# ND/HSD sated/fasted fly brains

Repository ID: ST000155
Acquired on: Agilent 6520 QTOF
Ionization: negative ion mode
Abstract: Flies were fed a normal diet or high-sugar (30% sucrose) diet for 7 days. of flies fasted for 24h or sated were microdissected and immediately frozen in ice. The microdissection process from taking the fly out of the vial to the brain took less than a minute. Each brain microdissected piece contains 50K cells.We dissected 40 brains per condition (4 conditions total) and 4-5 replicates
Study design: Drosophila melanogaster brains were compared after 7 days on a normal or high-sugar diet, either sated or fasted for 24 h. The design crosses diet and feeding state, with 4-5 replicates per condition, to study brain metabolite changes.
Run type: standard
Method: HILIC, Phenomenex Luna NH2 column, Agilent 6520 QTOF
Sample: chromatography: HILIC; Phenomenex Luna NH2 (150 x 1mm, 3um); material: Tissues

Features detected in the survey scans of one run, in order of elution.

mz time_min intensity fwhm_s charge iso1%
253.020 8.87 6.7e2 55 - -
958.963 8.88 8.9e2 19 - -
137.023 8.88 6.2e2 10 - -
174.060 8.88 5.6e2 19 - -
265.150 8.92 6.5e2 28 - -
119.976 8.93 6.5e2 66 - -
211.061 8.93 5.7e2 15 - -
130.990 8.93 5.5e2 13 - -
234.924 8.95 9.8e2 16 - -
281.250 8.95 7.3e2 25 - -
358.877 8.97 7.1e2 69 - -
193.053 8.98 1.4e3 143 - -
256.236 8.98 8.2e2 55 - -
265.145 8.98 7.1e2 20 - -
239.059 8.98 6.0e2 13 - -
997.013 9.00 1.3e3 71 1 20
61.989 9.03 9.8e2 12 - -
205.162 9.03 6.9e2 8 - -
129.091 9.05 1.0e3 10 - -
313.927 9.07 8.2e2 8 - -
254.958 9.08 9.9e2 49 - -
280.982 9.08 6.1e2 32 - -
983.999 9.12 9.1e2 26 - -
227.200 9.13 1.2e3 37 - -
152.934 9.13 6.8e2 25 - -
1042.044 9.13 6.0e2 57 - -
180.988 9.13 5.4e2 13 - -
150.933 9.15 6.4e2 14 - -
261.060 9.15 6.2e2 15 - -
254.905 9.20 1.3e3 65 - -
188.938 9.20 7.5e2 38 - -
152.938 9.20 7.1e2 8 - -
294.885 9.22 6.4e2 6 - -
794.007 9.22 5.6e2 35 - -
254.954 9.23 9.1e2 11 - -
158.950 9.25 5.6e2 15 - -
274.880 9.32 5.9e2 16 - -
358.880 9.33 6.4e2 26 - -
330.981 9.33 6.0e2 8 - -
314.922 9.33 5.7e2 8 - -
212.913 9.35 7.8e2 21 - -
150.936 9.35 6.8e2 20 - -
325.016 9.35 6.1e2 9 - -
265.146 9.35 5.7e2 10 - -
196.902 9.37 5.4e2 12 - -
270.879 9.38 1.4e3 20 - -
214.912 9.38 7.8e2 7 - -
140.937 9.38 5.6e2 49 - -
176.928 9.40 1.3e3 112 - -
186.973 9.40 8.3e2 41 - -
130.991 9.40 6.7e2 8 - -
193.053 9.42 1.4e3 21 - -
94.980 9.43 9.5e2 14 - -
225.110 9.43 7.2e2 12 - -
253.018 9.43 5.9e2 7 - -
1030.013 9.45 1.1e3 20 - -
261.058 9.47 1.1e3 19 - -
983.996 9.47 1.1e3 22 - -
1031.978 9.47 7.7e2 88 - -
908.042 9.47 5.9e2 14 - -
138.943 9.48 1.1e3 7 - -
177.040 9.48 1.0e3 57 - -
272.881 9.50 6.0e2 55 - -
168.964 9.50 5.6e2 17 - -
205.160 9.50 5.5e2 8 - -
212.911 9.62 7.5e2 16 - -
691.976 9.63 1.2e3 55 - -
180.990 9.63 6.2e2 9 - -
235.181 9.65 8.4e2 59 - -
358.881 9.65 5.4e2 10 - -
314.916 9.65 5.4e2 8 - -
254.959 9.67 8.8e2 12 - -
152.936 9.67 7.1e2 31 - -
150.934 9.67 6.7e2 8 - -
388.814 9.67 6.2e2 26 - -
204.912 9.68 1.0e3 68 - -
114.925 9.68 7.9e2 5 - -
193.055 9.72 1.2e3 12 - -
209.933 9.73 6.1e2 30 - -
192.902 9.75 1.4e3 35 - -
188.940 9.75 8.4e2 10 - -
293.888 9.75 6.6e2 34 - -
120.039 9.77 8.9e2 17 - -
254.902 9.78 1.2e3 27 - -
285.046 9.78 9.2e2 12 - -
198.957 9.78 6.0e2 16 - -
388.813 9.80 5.8e2 5 - -
227.201 9.82 9.5e2 41 - -
216.920 9.82 7.4e2 14 - -
958.973 9.82 6.6e2 39 - -
274.881 9.82 5.7e2 9 - -
270.884 9.83 1.2e3 18 - -
152.935 9.83 6.7e2 12 - -
364.889 9.85 9.8e2 40 - -
997.012 9.88 7.4e2 71 - -
120.037 9.90 6.2e2 18 - -
352.852 9.92 8.4e2 9 - -
230.983 9.92 5.6e2 11 - -
208.070 9.93 1.2e3 32 - -
287.911 9.93 8.3e2 82 - -
254.906 9.93 7.4e2 6 - -
265.145 9.93 5.5e2 7 - -
285.047 9.95 6.4e2 15 - -
270.880 10.00 1.2e3 14 - -
214.914 10.02 7.0e2 6 - -
196.901 10.03 6.6e2 4 - -
230.913 10.05 5.6e2 20 - -
158.949 10.05 5.5e2 20 - -
193.053 10.07 1.2e3 36 - -
249.030 10.07 9.9e2 8 - -
254.906 10.07 8.4e2 6 - -
275.109 10.07 5.5e2 15 - -
176.929 10.13 1.1e3 26 - -
807.986 10.13 6.6e2 48 - -
233.044 10.17 1.1e3 6 - -
364.889 10.17 1.1e3 107 - -
249.026 10.17 1.0e3 7 - -
285.045 10.23 6.8e2 19 - -
227.202 10.25 6.2e2 13 - -
130.991 10.25 5.6e2 8 - -
171.140 10.28 9.6e2 6 - -
212.913 10.28 5.7e2 5 - -
150.937 10.30 6.1e2 33 - -
235.181 10.33 8.4e2 41 - -
270.880 10.33 8.3e2 9 - -
354.853 10.37 5.7e2 6 - -
233.044 10.38 1.3e3 48 - -
204.910 10.38 9.2e2 6 - -
293.891 10.38 6.0e2 41 - -
140.938 10.38 5.8e2 33 - -
285.099 10.40 1.2e3 24 - -
270.927 10.40 6.6e2 21 - -
216.923 10.40 5.8e2 6 - -
339.033 10.40 5.6e2 14 - -
294.891 10.42 6.8e2 17 - -
228.160 10.48 9.5e2 11 - -
230.919 10.48 6.7e2 5 - -
135.970 10.52 1.1e3 25 - -
119.976 10.52 7.9e2 34 - -
254.959 10.53 1.3e3 68 - -
227.201 10.53 6.8e2 31 - -
366.884 10.53 6.2e2 35 - -
171.138 10.55 1.3e3 41 - -
254.902 10.55 1.1e3 31 - -
352.856 10.55 7.7e2 86 - -
216.919 10.55 6.0e2 11 - -
171.139 10.57 1.4e3 13 - -
178.967 10.57 1.1e3 31 - -
983.993 10.57 1.0e3 30 - -
204.912 10.57 9.3e2 10 - -
120.037 10.57 9.2e2 34 - -
1042.040 10.57 8.7e2 7 - -
807.984 10.57 6.8e2 11 - -
253.018 10.57 6.3e2 30 - -
158.950 10.57 6.3e2 23 - -
605.998 10.57 5.9e2 23 - -
121.029 10.58 1.5e3 11 - -
176.929 10.58 1.3e3 30 - -
210.923 10.60 1.4e3 13 - -
968.001 10.60 8.3e2 61 - -
214.920 10.60 8.0e2 20 - -
294.895 10.60 7.5e2 36 - -
192.956 10.60 6.8e2 9 - -
152.935 10.60 6.7e2 28 - -
138.942 10.62 1.4e3 100 - -
199.169 10.62 6.9e2 64 - -
270.882 10.63 1.1e3 25 - -
230.920 10.63 9.0e2 4 - -
336.900 10.63 8.2e2 11 - -
186.975 10.63 7.4e2 18 - -
198.962 10.63 7.1e2 18 - -
129.091 10.63 5.5e2 26 - -
150.934 10.68 6.0e2 12 - -
188.939 10.72 1.3e3 61 - -
208.070 10.72 1.2e3 17 - -
336.895 10.72 8.0e2 22 - -
386.816 10.72 5.5e2 25 - -
325.018 10.73 1.1e3 21 - -
156.986 10.73 8.9e2 14 - -
199.171 10.73 5.6e2 18 - -
230.920 10.73 5.5e2 18 - -
208.069 10.78 9.0e2 11 - -
204.914 10.80 8.9e2 14 - -
177.037 10.80 6.9e2 9 - -
210.924 10.83 1.3e3 10 - -
352.859 10.83 7.0e2 19 - -
706.999 10.83 5.9e2 7 - -
254.904 10.85 7.3e2 14 - -
209.064 10.95 5.5e2 9 - -
156.986 10.97 7.3e2 14 - -
354.852 10.97 5.6e2 13 - -
198.961 10.98 5.6e2 10 - -
138.942 11.00 1.3e3 34 - -
176.926 11.02 8.7e2 8 - -
135.968 11.03 5.5e2 10 - -
1042.038 11.03 5.4e2 27 - -
193.055 11.07 9.4e2 7 - -
208.070 11.08 9.5e2 19 - -
233.922 11.10 1.2e3 20 - -
178.968 11.10 8.9e2 28 - -
258.922 11.12 1.0e3 19 - -
177.039 11.12 8.9e2 14 - -
336.898 11.12 7.4e2 30 - -
230.917 11.12 5.8e2 24 - -
258.919 11.15 1.0e3 36 - -
352.857 11.15 7.3e2 18 - -
691.973 11.17 8.6e2 38 - -
119.975 11.17 6.2e2 15 - -
807.986 11.17 5.9e2 9 - -
140.937 11.18 8.4e2 54 - -
193.053 11.22 8.1e2 36 - -
198.961 11.22 7.9e2 20 - -
1062.023 11.22 6.1e2 18 - -
254.957 11.23 1.1e3 18 - -
288.906 11.25 1.2e3 20 - -
247.044 11.25 1.1e3 10 - -
114.925 11.27 8.3e2 24 - -
210.918 11.28 1.2e3 11 - -
366.882 11.30 5.6e2 25 - -
274.882 11.30 5.6e2 13 - -
294.893 11.32 6.2e2 27 - -
120.037 11.35 6.7e2 53 - -
186.973 11.35 6.3e2 14 - -
177.044 11.35 6.2e2 8 - -
233.047 11.38 8.9e2 5 - -
294.899 11.38 6.0e2 11 - -
287.913 11.38 6.0e2 20 - -
227.203 11.38 6.0e2 6 - -
249.031 11.42 7.5e2 22 - -
354.851 11.42 5.4e2 14 - -
143.107 11.47 1.1e3 56 - -
310.899 11.47 1.1e3 35 - -
214.917 11.47 6.9e2 6 - -
158.950 11.48 7.2e2 6 - -
156.984 11.48 6.9e2 16 - -
230.921 11.50 5.5e2 6 - -
220.885 11.53 5.5e2 11 - -
234.921 11.55 1.0e3 16 - -
233.042 11.55 9.0e2 19 - -
285.099 11.55 8.7e2 35 - -
336.898 11.55 8.1e2 21 - -
310.894 11.57 9.9e2 14 - -
233.045 11.57 9.3e2 8 - -
125.043 11.58 1.0e3 48 - -
983.994 11.58 6.3e2 28 - -
270.880 11.60 9.0e2 9 - -
135.970 11.60 5.7e2 20 - -
233.923 11.62 1.3e3 26 - -
235.180 11.62 6.3e2 26 - -
192.955 11.62 6.2e2 18 - -
114.928 11.63 6.5e2 7 - -
247.045 11.65 1.0e3 28 - -
214.920 11.67 7.0e2 8 - -
234.922 11.68 9.5e2 19 - -
178.973 11.70 6.3e2 8 - -
691.971 11.73 7.2e2 17 - -
208.070 11.73 6.7e2 22 - -
121.028 11.73 5.9e2 15 - -
292.895 11.77 1.2e3 31 - -
294.899 11.77 9.6e2 15 - -
199.172 11.77 6.8e2 5 - -
283.265 11.82 9.8e2 59 - -
233.926 11.82 7.0e2 30 - -
254.902 11.83 1.2e3 22 - -
181.009 11.83 7.6e2 7 - -
283.262 11.83 7.0e2 12 - -
220.891 11.83 5.9e2 16 - -
142.021 11.87 1.0e3 9 - -
198.910 11.87 7.0e2 17 - -
288.903 11.90 1.0e3 24 - -
216.921 11.90 6.9e2 10 - -
314.919 11.92 7.1e2 13 - -
227.204 11.92 6.5e2 11 - -
99.004 11.93 6.5e2 11 - -
310.887 11.97 1.3e3 16 - -
258.920 11.97 7.2e2 21 - -
286.968 11.97 6.5e2 9 - -
314.927 11.98 6.5e2 11 - -
161.010 11.98 6.4e2 17 - -
164.964 12.00 1.1e3 10 - -
220.891 12.00 5.5e2 21 - -
276.943 12.02 1.2e3 11 - -
270.934 12.02 1.1e3 12 - -
150.937 12.03 5.9e2 15 - -
305.025 12.03 5.7e2 14 - -
180.946 12.05 1.1e3 8 - -
223.020 12.05 7.9e2 36 - -
345.011 12.05 5.9e2 15 - -
450.830 12.08 5.7e2 17 - -
456.835 12.10 5.4e2 17 - -
214.931 12.12 7.7e2 22 - -
234.924 12.12 7.4e2 17 - -
99.006 12.12 7.3e2 31 - -
193.054 12.12 6.2e2 12 - -
223.018 12.13 7.3e2 20 - -
354.861 12.13 5.9e2 5 - -
258.981 12.15 8.8e2 12 - -
162.960 12.15 7.1e2 31 - -
278.925 12.15 6.5e2 7 - -
176.929 12.17 1.3e3 11 - -
120.037 12.17 7.5e2 15 - -
352.938 12.17 6.7e2 10 - -
344.865 12.17 6.3e2 21 - -
285.102 12.17 5.8e2 11 - -
134.973 12.18 1.5e3 97 - -
174.952 12.18 1.4e3 28 - -
217.001 12.18 6.1e2 19 - -
198.907 12.18 6.0e2 12 - -
227.201 12.18 5.4e2 36 - -
352.865 12.22 1.1e3 33 - -
238.900 12.22 9.8e2 20 - -
276.941 12.23 1.2e3 32 - -
140.939 12.23 9.2e2 66 - -
180.944 12.23 8.2e2 5 - -
416.841 12.23 7.4e2 49 - -
263.011 12.23 5.4e2 37 - -
328.981 12.25 1.0e3 45 - -
336.902 12.27 9.5e2 51 - -
181.007 12.28 1.2e3 25 - -
222.928 12.28 1.0e3 35 - -
124.963 12.28 9.8e2 44 - -
270.935 12.30 1.5e3 51 - -
230.924 12.30 1.3e3 42 - -
286.971 12.30 1.2e3 27 - -
177.982 12.30 7.8e2 4 - -
183.004 12.30 5.8e2 37 - -
158.950 12.33 9.6e2 46 - -
94.981 12.35 1.5e3 71 - -
208.073 12.35 5.4e2 15 - -
352.861 12.37 1.3e3 17 - -
244.906 12.38 1.4e3 49 - -
258.921 12.38 7.6e2 25 - -
280.970 12.38 7.6e2 16 - -
216.920 12.38 7.4e2 41 - -
262.941 12.38 6.4e2 10 - -
983.996 12.38 5.5e2 31 - -
244.905 12.40 1.0e3 11 - -
292.895 12.40 9.4e2 15 - -
238.902 12.40 8.7e2 18 - -
352.942 12.40 6.0e2 7 - -
344.953 12.40 5.7e2 7 - -
142.019 12.42 1.4e3 55 - -
400.866 12.42 1.3e3 44 - -
350.867 12.42 1.2e3 18 - -
258.983 12.42 8.8e2 8 - -
328.892 12.42 6.9e2 21 - -
178.979 12.42 6.8e2 25 - -
214.924 12.42 6.5e2 10 - -
278.918 12.42 5.9e2 6 - -
358.884 12.42 5.5e2 19 - -
283.263 12.43 9.2e2 41 - -
181.007 12.45 1.2e3 32 - -
238.952 12.45 6.7e2 15 - -
180.947 12.47 1.1e3 12 - -
164.968 12.47 9.5e2 12 - -
254.905 12.47 9.3e2 9 - -
137.033 12.47 5.4e2 12 - -
292.900 12.48 9.2e2 12 - -
180.938 12.48 8.1e2 10 - -
328.986 12.48 7.6e2 12 - -
198.907 12.48 7.3e2 11 - -
258.986 12.50 8.1e2 9 - -
288.906 12.50 6.8e2 10 - -
459.069 12.50 6.0e2 9 - -
174.954 12.52 1.2e3 5 - -
305.024 12.52 6.6e2 7 - -
238.899 12.53 8.5e2 47 - -
314.918 12.53 6.2e2 6 - -
235.181 12.55 7.1e2 54 - -
247.041 12.57 9.7e2 5 - -
171.136 12.57 8.2e2 8 - -
210.917 12.57 6.9e2 7 - -
128.035 12.57 5.9e2 10 - -
310.880 12.58 1.5e3 14 - -
352.864 12.58 9.8e2 21 - -
158.950 12.62 1.1e3 23 - -
258.982 12.62 7.9e2 12 - -
177.982 12.62 7.5e2 13 - -
199.168 12.62 6.8e2 42 - -
285.097 12.63 7.9e2 24 - -
258.920 12.67 8.4e2 12 - -
235.183 12.67 7.2e2 7 - -
176.930 12.68 1.3e3 9 - -
258.925 12.68 7.6e2 30 - -
196.928 12.68 5.4e2 8 - -
302.941 12.70 5.5e2 9 - -
983.995 12.72 5.8e2 25 - -
262.873 12.72 5.8e2 6 - -
350.868 12.73 1.1e3 21 - -
262.950 12.73 7.7e2 19 - -
247.039 12.73 5.9e2 7 - -
248.891 12.75 5.8e2 7 - -
233.044 12.77 1.0e3 41 - -
234.922 12.77 7.3e2 43 - -
176.926 12.78 1.2e3 5 - -
171.138 12.78 1.0e3 46 - -
292.893 12.80 1.0e3 19 - -
164.967 12.80 8.1e2 10 - -
223.018 12.80 7.8e2 10 - -
216.920 12.80 7.1e2 15 - -
